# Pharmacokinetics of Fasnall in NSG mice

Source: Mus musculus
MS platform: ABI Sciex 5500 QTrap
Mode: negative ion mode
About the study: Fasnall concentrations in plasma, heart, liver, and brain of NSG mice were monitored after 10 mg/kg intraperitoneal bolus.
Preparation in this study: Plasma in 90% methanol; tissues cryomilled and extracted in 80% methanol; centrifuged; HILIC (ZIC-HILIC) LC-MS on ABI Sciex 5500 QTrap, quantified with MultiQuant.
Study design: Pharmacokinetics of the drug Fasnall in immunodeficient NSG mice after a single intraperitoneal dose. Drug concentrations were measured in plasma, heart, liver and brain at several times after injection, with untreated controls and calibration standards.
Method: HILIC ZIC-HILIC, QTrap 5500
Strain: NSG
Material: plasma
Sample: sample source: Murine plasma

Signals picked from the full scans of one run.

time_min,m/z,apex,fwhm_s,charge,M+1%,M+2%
0.46,227.202,1.8e3,16,-,-,-
0.74,269.249,1.3e3,3,-,-,-
1.32,253.217,1.9e5,17,-,-,-
1.35,255.230,4.9e5,21,-,-,-
1.35,227.202,5.4e4,16,-,-,-
1.45,143.108,4.2e4,13,-,-,-
1.45,269.249,4.2e4,15,-,-,-
2.34,227.202,1.4e3,35,-,-,-
2.64,88.052,1.7e4,18,-,-,-
3.08,87.009,1.1e7,14,-,-,-
3.08,71.014,2.3e5,10,-,-,-
3.11,73.030,5.6e4,16,-,-,-
3.31,59.015,5.2e4,75,-,-,-
3.68,147.045,2.7e5,14,-,-,-
3.94,62.033,3.1e6,75,-,-,-
4.04,59.014,4.7e5,75,-,-,-
4.20,78.960,1.3e2,27,-,-,-
4.29,44.998,1.1e6,123,-,-,-
4.50,78.960,1.3e3,7,-,-,-
4.55,78.960,1.8e3,7,-,-,-
4.77,120.012,1.3e4,6,-,-,-
5.00,120.012,1.3e4,4,-,-,-
5.24,78.960,4.7e2,8,-,-,-
5.35,120.012,3.7e4,7,-,-,-
6.01,120.012,7.4e4,7,-,-,-
6.16,78.960,4.1e2,11,-,-,-
6.23,102.056,5.3e4,11,-,-,-
6.23,128.035,9.3e3,13,-,-,-
6.35,79.957,1.9e6,11,-,-,-
6.41,120.012,1.7e4,8,-,-,-
6.41,87.009,8.2e3,11,-,-,-
6.45,88.040,2.6e4,11,-,-,-
6.48,115.004,5.2e3,13,-,-,-
6.51,128.035,1.1e4,11,-,-,-
6.66,73.033,2.2e6,11,-,-,-
6.66,99.009,3.0e5,11,-,-,-
6.69,115.004,3.0e3,7,-,-,-
6.75,71.014,5.5e3,8,-,-,-
6.91,102.056,9.9e3,13,-,-,-
7.07,120.012,8.8e3,17,-,-,-
7.07,74.007,2.3e3,12,-,-,-
7.17,71.014,4.4e5,12,-,-,-
7.20,115.004,1.2e6,12,-,-,-
7.30,71.014,1.7e5,14,-,-,-
7.30,88.040,5.3e3,8,-,-,-
7.34,79.957,4.6e3,8,-,-,-
7.43,115.004,3.2e5,17,-,-,-
7.72,74.007,8.0e2,20,-,-,-
7.96,111.009,2.4e4,27,-,-,-
7.96,173.009,2.9e3,25,-,-,-
8.52,111.009,1.9e6,22,-,-,-
8.82,173.009,1.8e5,18,-,-,-
